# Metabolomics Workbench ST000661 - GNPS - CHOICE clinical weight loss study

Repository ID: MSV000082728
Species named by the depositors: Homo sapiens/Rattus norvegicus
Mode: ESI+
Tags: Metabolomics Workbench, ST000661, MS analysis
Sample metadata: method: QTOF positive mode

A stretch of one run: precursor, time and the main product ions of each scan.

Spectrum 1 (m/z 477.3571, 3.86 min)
133.982 11
153.055 4
165.031 12
183.043 9
195.033 27
229.010 20
379.104 13
435.174 100

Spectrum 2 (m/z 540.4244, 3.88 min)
104.108 14
123.114 4
283.258 6
340.313 26
540.421 100

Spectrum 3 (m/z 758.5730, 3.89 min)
184.073 28
740.530 4
758.565 100

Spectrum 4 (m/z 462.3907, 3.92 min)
137.058 20
165.090 34
195.037 17
341.018 27
399.362 19
403.358 54
427.348 25
444.388 39
445.368 100
462.395 92

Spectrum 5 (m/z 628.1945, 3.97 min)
223.063 27
267.002 19
281.052 22
341.021 22
355.073 89
371.100 100
429.092 24
445.120 33
593.157 12
628.201 52

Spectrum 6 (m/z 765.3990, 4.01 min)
238.030 4
294.087 3
323.181 2
378.179 6
486.149 6
542.208 27
542.242 3
748.374 100
748.430 2
765.400 19

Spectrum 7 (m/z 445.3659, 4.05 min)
147.070 4
167.064 36
223.196 10
341.020 51
385.357 19
427.351 100
428.370 27

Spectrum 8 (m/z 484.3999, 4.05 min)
83.087 2
175.017 9
175.050 1
231.078 12
355.203 31
405.381 1
409.988 2
411.265 100
467.354 2

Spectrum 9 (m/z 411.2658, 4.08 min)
69.071 1
149.022 1
175.016 16
217.019 100
231.075 9
355.208 13
411.267 25

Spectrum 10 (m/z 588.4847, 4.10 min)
195.034 100
588.481 63

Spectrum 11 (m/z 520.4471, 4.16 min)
59.064 24
133.089 36
195.037 87
462.401 100

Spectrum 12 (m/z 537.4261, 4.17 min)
59.063 28
195.033 5
251.161 1
419.355 1
537.425 100

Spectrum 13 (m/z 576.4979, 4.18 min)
109.101 5
173.133 9
261.223 6
279.233 71
293.239 11
523.449 8
541.455 16
541.502 5
559.469 100
576.493 66

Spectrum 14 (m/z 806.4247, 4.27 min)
59.062 4
59.069 7
184.071 8
184.090 4
612.185 34
721.414 16
806.426 100

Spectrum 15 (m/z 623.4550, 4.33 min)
59.060 4
195.043 6
225.250 8
227.101 4
371.049 14
429.260 5
545.288 18
563.410 4
605.242 9
623.460 100

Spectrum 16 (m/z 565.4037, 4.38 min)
116.968 5
195.036 27
268.949 4
294.999 1
310.995 6
329.007 14
353.044 4
369.892 1
371.053 100
565.401 8

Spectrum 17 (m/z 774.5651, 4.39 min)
184.073 28
277.176 1
411.267 1
714.481 2
715.471 1
754.156 1
756.553 68
757.187 1
772.111 2
774.558 100

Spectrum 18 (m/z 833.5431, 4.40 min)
184.070 7
219.176 8
362.181 2
486.214 4
524.277 4
686.376 8
704.382 10
704.423 3
760.463 15
833.537 100

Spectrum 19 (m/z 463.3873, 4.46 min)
177.097 10
195.039 9
427.356 4
428.366 4
445.364 20
445.386 22
446.123 11
463.385 100

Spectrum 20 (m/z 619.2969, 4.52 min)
335.184 4
441.999 9
507.156 20
619.289 100

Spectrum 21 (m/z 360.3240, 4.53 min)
98.974 1
105.037 2
154.932 3
163.075 19
214.990 8
217.019 6
257.002 6
360.322 100

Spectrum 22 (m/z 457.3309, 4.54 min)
396.992 61
457.325 100

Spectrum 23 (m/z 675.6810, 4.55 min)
125.000 3
184.072 100
184.100 2
185.076 41
185.110 2
186.079 9
186.093 3
321.320 2
338.338 17
675.671 4

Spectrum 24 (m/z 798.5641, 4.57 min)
184.073 17
185.078 1
558.323 1
780.553 31
795.986 1
798.560 100

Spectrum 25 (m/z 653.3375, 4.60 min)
447.174 15
549.008 3
653.330 100

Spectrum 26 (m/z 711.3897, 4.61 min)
59.072 4
402.126 7
598.107 10
614.135 34
642.145 44
651.196 10
651.282 35
651.313 5
655.142 100
711.387 100

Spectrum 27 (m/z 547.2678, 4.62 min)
59.064 4
232.986 15
427.012 79
487.062 22
547.262 100

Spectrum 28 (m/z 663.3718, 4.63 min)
427.015 2
469.040 2
605.314 19
663.365 100

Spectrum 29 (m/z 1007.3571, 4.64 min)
463.052 1
479.076 4
643.112 1
895.231 39
951.295 25
1007.356 100

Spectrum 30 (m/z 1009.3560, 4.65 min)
195.036 5
371.055 3
389.069 4
481.080 3
815.333 3
897.234 33
953.265 5
953.294 16
953.342 2
1009.361 100

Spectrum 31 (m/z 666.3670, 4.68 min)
223.051 2
279.112 2
335.179 3
433.152 3
453.122 3
509.185 12
565.248 8
621.311 97
643.298 1
666.368 100

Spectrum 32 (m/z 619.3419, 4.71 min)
309.335 28
453.113 34
509.182 100
509.204 36
565.240 96

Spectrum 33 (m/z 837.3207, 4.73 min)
217.017 26
433.155 1
643.292 100
777.277 1
834.679 2
837.322 92

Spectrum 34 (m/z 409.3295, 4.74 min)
57.074 24
71.089 25
151.073 36
163.079 32
165.090 39
177.089 46
181.096 23
265.181 19
293.212 20
409.335 100

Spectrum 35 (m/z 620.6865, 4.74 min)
215.143 6
223.051 12
271.204 8
279.115 11
335.174 20
415.140 6
433.158 12
453.123 25
509.186 100
565.249 74

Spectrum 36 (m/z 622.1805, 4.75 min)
223.052 36
271.207 16
279.114 27
335.176 28
453.124 33
454.126 23
509.186 100
510.190 95
565.248 59
566.252 78

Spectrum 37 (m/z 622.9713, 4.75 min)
223.052 23
279.115 14
335.177 13
336.180 17
453.124 20
454.127 31
509.186 34
510.189 100
565.252 13
566.252 79

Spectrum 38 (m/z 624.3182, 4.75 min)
223.053 2
336.182 2
455.132 4
456.131 3
510.193 3
511.189 13
512.193 16
567.253 6
568.255 13
624.320 100

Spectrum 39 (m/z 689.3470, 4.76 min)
69.048 16
184.069 3
621.321 11
629.313 4
689.352 100

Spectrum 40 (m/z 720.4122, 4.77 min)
100.115 10
184.073 9
185.076 2
621.291 2
621.318 4
659.256 3
660.252 2
660.268 4
678.266 2
720.419 100

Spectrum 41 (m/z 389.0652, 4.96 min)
114.953 1
116.969 42
134.978 5
152.988 2
195.036 100
329.007 1
371.053 15
389.065 6

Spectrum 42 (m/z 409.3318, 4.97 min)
151.075 13
165.091 14
177.092 12
179.106 11
191.105 10
261.189 11
265.181 9
373.302 15
391.326 15
409.329 100

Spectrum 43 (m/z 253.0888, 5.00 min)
59.064 42
88.937 2
114.953 5
116.969 81
134.978 7
152.989 4
193.001 1
195.036 100
253.089 10

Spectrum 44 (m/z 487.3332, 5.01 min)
146.874 32
232.983 27
263.086 15
319.140 4
324.902 25
366.951 18
375.206 20
427.009 100
431.266 23
445.392 7

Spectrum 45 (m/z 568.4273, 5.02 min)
145.099 3
187.147 4
197.135 2
207.121 5
289.210 2
323.236 2
374.063 11
476.365 17
510.313 3
568.426 100

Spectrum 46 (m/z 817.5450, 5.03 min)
163.111 7
179.107 9
219.173 33
470.232 14
526.293 11
632.336 9
688.396 43
744.456 20
800.520 18
817.551 100

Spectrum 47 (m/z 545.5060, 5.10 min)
123.119 5
163.151 6
177.161 4
245.222 5
261.252 5
395.365 5
435.409 3
463.430 5
527.484 6
545.508 100

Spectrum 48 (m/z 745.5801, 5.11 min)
184.073 48
429.371 8
463.336 14
514.454 37
638.451 17
638.481 7
689.406 8
697.527 8
715.496 7
745.581 100

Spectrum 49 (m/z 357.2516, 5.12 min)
67.059 1
79.057 6
86.095 5
162.947 52
222.020 3
348.246 33
357.250 100

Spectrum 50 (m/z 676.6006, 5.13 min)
86.098 2
125.000 3
184.074 100
185.076 19
658.537 3
674.405 2

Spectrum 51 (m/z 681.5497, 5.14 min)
184.075 14
185.078 4
468.483 6
474.473 4
498.486 16
509.192 3
565.249 5
621.308 26
622.476 36
681.552 100

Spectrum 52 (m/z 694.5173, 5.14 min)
280.262 5
474.467 9
474.486 3
492.480 11
579.537 36
579.578 2
654.400 4
664.985 11
665.024 3
694.518 100

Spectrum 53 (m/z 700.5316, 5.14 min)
184.076 4
515.453 6
516.470 8
517.414 4
517.439 2
517.471 9
640.453 13
641.418 2
641.468 36
700.533 100

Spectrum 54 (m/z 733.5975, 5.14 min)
124.997 2
184.073 53
414.298 2
532.515 2
657.536 3
674.496 2
675.543 100
698.577 3
715.498 2
733.588 53

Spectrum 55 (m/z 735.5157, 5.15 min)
184.073 14
444.224 14
514.467 17
552.472 85
676.463 57
676.548 51
677.553 29
697.501 14
697.534 61
705.512 100

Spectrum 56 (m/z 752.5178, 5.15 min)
125.002 1
184.073 36
750.182 3
752.523 100

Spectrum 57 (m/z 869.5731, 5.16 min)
184.072 28
514.501 1
615.159 3
675.547 100
869.562 12

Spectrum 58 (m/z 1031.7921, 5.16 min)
507.278 1
541.370 8
694.507 11
697.527 5
698.532 3
786.038 3
837.479 7
887.494 2
1031.787 100

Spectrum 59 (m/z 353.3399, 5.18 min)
69.072 27
146.873 20
148.889 24
195.040 10
232.984 100
250.993 16
285.280 13
293.005 96
311.165 15
353.344 66

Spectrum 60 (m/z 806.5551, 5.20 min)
184.073 23
537.343 2
550.349 2
606.415 2
621.439 2
650.440 2
661.469 24
690.470 3
706.465 2
806.557 100
